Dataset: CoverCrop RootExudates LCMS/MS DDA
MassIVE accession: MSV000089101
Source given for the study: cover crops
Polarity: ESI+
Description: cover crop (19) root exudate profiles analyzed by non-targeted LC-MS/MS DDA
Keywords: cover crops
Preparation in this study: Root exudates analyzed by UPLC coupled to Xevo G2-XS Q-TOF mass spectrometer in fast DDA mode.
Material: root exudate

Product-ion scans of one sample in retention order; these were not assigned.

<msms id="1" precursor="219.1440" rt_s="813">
<mz_array>105.0659 105.0723 107.0936 115.0569 117.0694 119.0522 119.0868 121.1074 133.0977 134.1021 143.0809 187.1193 203.1444 204.1553</mz_array>
<intensity_array>0.179 0.168 0.075 0.120 0.078 0.070 0.146 0.075 0.101 0.078 0.078 0.087 1.000 0.101</intensity_array>
</msms>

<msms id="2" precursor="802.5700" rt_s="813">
<mz_array>219.1773 220.1772 297.1316 374.1437 380.2526 449.7548 517.9071 540.4666 638.5291 686.6025 693.7182 707.4474 719.9103 767.2257</mz_array>
<intensity_array>1.000 0.515 0.071 0.096 0.200 0.073 0.083 0.060 0.060 0.076 0.119 0.060 0.060 0.085</intensity_array>
</msms>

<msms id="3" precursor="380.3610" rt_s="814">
<mz_array>111.0892 121.1097 172.1662 183.1223 291.1633 298.3108 299.3170 299.3271</mz_array>
<intensity_array>0.049 0.021 0.028 0.021 0.021 1.000 0.110 0.056</intensity_array>
</msms>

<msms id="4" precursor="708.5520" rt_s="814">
<mz_array>227.1983 227.2080 228.2029 416.6872 418.2276 551.3368 565.4756 607.3972 663.4618 665.4725</mz_array>
<intensity_array>1.000 0.546 0.081 0.022 0.027 0.035 0.023 0.041 0.042 0.032</intensity_array>
</msms>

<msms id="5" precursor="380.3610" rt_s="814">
<mz_array>83.0921 116.1133 135.1264 162.0481 187.1470 263.1253 298.3103 299.3157 340.3584</mz_array>
<intensity_array>0.046 0.036 0.025 0.022 0.036 0.035 1.000 0.089 0.024</intensity_array>
</msms>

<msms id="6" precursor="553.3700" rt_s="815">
<mz_array>133.0863 177.1213 181.0530 263.2002 313.1780 313.2001 314.1870 327.2160 333.2827 447.3183 475.4428 511.2345 517.4910 535.4865</mz_array>
<intensity_array>0.053 0.076 0.068 0.182 1.000 0.110 0.437 0.079 0.058 0.087 0.068 0.097 0.068 0.055</intensity_array>
</msms>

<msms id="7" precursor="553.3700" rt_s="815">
<mz_array>133.0933 140.0624 217.1180 228.1084 312.3031 313.1846 314.1668 314.1829 314.1948 327.2060 421.4263 441.3022 525.4073 553.3760</mz_array>
<intensity_array>0.034 0.061 0.034 0.031 0.055 1.000 0.040 0.101 0.268 0.094 0.030 0.030 0.038 0.082</intensity_array>
</msms>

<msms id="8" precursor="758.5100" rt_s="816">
<mz_array>217.1996 227.1316 277.2160 369.1513 429.0983 481.3051 503.1083 510.8121 601.2207 612.3945 626.9398 634.8755 714.4037 724.9753</mz_array>
<intensity_array>0.478 0.418 0.403 0.642 0.358 0.388 0.313 0.284 0.373 0.582 0.493 1.000 0.298 0.448</intensity_array>
</msms>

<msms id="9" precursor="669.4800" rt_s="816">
<mz_array>195.1096 238.2668 313.3118 359.9374 411.3461 451.1560 515.0165 517.2951 535.8542 578.3889 583.3875 599.4387 611.5634 669.4893</mz_array>
<intensity_array>0.033 0.051 0.064 0.036 0.046 0.056 0.030 0.046 0.039 0.030 0.038 0.038 0.031 1.000</intensity_array>
</msms>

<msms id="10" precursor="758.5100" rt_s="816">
<mz_array>144.0794 165.1667 177.1403 184.0768 282.0588 295.0992 295.1091 394.7567 415.0425 456.3409 462.2954 505.4006 606.3976 680.5838</mz_array>
<intensity_array>0.382 0.267 0.344 0.344 0.535 0.547 1.000 0.306 0.662 0.446 0.369 0.497 0.306 0.306</intensity_array>
</msms>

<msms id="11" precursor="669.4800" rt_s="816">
<mz_array>185.0173 223.1576 349.1592 383.2491 413.0310 425.2943 461.3884 503.3119 531.4227 547.3369 560.2453 597.4736 623.2772 669.4760</mz_array>
<intensity_array>0.066 0.056 0.053 0.061 0.090 0.071 0.053 0.087 0.082 0.127 0.056 0.087 0.071 1.000</intensity_array>
</msms>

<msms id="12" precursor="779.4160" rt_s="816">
<mz_array>89.0606 89.0653 102.0643 195.1330 290.2068 345.7137 489.2745 523.3239 573.3726 620.5258 648.5957 738.9462 762.0431 779.4244</mz_array>
<intensity_array>0.045 0.085 0.059 0.043 0.054 0.064 0.057 0.043 0.106 0.104 0.066 0.061 0.047 1.000</intensity_array>
</msms>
